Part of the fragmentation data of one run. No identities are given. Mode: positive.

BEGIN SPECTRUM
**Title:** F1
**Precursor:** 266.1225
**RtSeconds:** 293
Product m/z	relative abundance
65.083	33
142.982	65
150.077	44
156.998	347
185.029	76
197.029	136
199.045	495
241.091	999
243.107	445
266.125	51
END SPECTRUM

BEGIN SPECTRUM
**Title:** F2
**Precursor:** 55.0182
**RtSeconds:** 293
Product m/z	relative abundance
51.023	44
53.003	425
53.039	999
55.018	153
END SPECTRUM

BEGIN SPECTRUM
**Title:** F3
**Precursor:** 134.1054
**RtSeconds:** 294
Product m/z	relative abundance
86.096	999
87.100	203
88.076	22
88.097	65
88.103	357
92.900	35
106.065	22
134.106	26
END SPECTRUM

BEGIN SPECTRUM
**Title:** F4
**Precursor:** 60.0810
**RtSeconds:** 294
Product m/z	relative abundance
54.006	19
60.081	999
END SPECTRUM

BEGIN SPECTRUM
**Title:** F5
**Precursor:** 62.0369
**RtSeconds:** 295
Product m/z	relative abundance
61.119	28
62.032	246
62.037	659
62.043	999
END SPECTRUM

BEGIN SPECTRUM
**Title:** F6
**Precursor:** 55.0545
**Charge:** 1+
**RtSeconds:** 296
Product m/z	relative abundance
51.023	11
53.003	145
53.039	364
55.055	999
END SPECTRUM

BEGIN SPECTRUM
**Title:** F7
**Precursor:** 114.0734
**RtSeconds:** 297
Product m/z	relative abundance
72.045	25
72.081	76
72.937	999
73.047	85
86.071	33
90.948	612
91.057	390
108.958	151
END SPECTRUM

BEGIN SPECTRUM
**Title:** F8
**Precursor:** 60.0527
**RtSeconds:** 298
Product m/z	relative abundance
60.045	551
60.053	999
60.081	400
END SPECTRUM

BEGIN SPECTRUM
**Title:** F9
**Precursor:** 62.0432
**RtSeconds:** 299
Product m/z	relative abundance
54.316	22
62.043	999
END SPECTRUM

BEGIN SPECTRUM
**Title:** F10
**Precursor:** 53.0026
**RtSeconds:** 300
Product m/z	relative abundance
50.015	8
51.023	24
53.003	999
END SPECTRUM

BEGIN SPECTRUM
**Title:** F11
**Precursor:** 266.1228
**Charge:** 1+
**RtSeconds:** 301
Product m/z	relative abundance
110.133	48
142.982	89
156.997	344
159.013	44
185.029	98
197.029	176
199.044	523
241.091	999
243.107	486
266.123	90
END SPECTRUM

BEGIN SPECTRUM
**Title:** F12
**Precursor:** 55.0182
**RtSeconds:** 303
Product m/z	relative abundance
51.023	39
53.003	428
53.039	999
55.018	143
END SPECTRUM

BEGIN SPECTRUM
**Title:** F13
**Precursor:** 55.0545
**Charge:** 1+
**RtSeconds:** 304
Product m/z	relative abundance
51.023	18
53.003	143
53.039	360
55.055	999
END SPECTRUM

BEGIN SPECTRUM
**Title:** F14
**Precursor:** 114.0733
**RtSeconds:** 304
Product m/z	relative abundance
72.081	75
72.937	999
73.047	87
86.071	28
90.948	641
91.057	351
108.958	155
END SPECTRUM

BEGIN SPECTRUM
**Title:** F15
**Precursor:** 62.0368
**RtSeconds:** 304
Product m/z	relative abundance
59.521	41
62.037	999
END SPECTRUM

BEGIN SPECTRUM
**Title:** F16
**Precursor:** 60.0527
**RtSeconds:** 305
Product m/z	relative abundance
60.045	563
60.053	999
60.081	412
END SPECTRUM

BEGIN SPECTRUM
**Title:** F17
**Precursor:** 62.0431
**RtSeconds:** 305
Product m/z	relative abundance
53.931	26
58.963	25
62.043	999
END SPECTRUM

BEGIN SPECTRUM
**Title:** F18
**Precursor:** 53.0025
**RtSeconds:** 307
Product m/z	relative abundance
50.015	9
51.023	21
53.003	999
END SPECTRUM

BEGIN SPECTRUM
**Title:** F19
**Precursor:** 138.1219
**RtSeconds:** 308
Product m/z	relative abundance
81.070	21
82.073	40
91.113	999
93.070	32
95.086	24
96.089	48
114.971	28
121.028	22
121.065	783
138.122	35
END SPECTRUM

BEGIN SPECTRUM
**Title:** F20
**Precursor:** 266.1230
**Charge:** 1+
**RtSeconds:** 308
Product m/z	relative abundance
51.973	38
139.982	37
142.982	104
156.998	399
159.013	46
185.029	116
197.029	211
199.044	533
241.091	999
243.107	534
END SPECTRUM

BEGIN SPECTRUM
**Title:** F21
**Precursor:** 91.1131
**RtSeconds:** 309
Product m/z	relative abundance
61.011	85
62.990	87
65.039	315
72.937	999
73.047	748
75.026	39
79.021	216
81.000	130
91.113	259
END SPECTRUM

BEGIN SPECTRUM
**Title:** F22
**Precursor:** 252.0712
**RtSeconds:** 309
Product m/z	relative abundance
144.961	999
187.008	445
END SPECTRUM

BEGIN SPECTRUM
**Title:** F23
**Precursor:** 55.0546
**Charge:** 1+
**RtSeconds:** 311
Product m/z	relative abundance
51.023	22
53.003	184
53.039	404
55.055	999
END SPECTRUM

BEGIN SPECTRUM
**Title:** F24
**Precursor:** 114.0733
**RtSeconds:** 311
Product m/z	relative abundance
72.081	64
72.937	999
73.047	68
86.071	32
90.948	616
91.057	313
108.958	164
END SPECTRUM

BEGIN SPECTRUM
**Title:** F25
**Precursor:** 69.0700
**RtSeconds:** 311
Product m/z	relative abundance
53.003	999
69.070	217
END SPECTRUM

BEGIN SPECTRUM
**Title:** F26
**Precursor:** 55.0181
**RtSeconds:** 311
Product m/z	relative abundance
51.023	31
53.003	496
53.039	999
55.018	171
END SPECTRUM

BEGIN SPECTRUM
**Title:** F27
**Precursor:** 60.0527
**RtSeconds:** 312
Product m/z	relative abundance
60.045	558
60.053	999
60.081	522
END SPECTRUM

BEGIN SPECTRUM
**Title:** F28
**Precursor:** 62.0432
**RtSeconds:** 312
Product m/z	relative abundance
62.032	238
62.037	700
62.043	999
62.414	23
END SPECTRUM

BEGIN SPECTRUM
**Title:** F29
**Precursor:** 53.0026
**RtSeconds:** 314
Product m/z	relative abundance
50.016	9
51.023	21
53.003	999
END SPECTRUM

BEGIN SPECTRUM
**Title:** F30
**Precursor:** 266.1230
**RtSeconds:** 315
Product m/z	relative abundance
123.055	223
142.982	95
144.048	194
156.997	380
185.029	75
197.028	195
199.044	549
241.091	999
243.107	491
266.123	55
END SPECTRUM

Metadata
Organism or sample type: Homo sapiens
Run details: treatment: omnivore diet; method: LC-MS/MS positive, data-dependent MS2 setting IE1; material: stool; extract: lyophilized
Data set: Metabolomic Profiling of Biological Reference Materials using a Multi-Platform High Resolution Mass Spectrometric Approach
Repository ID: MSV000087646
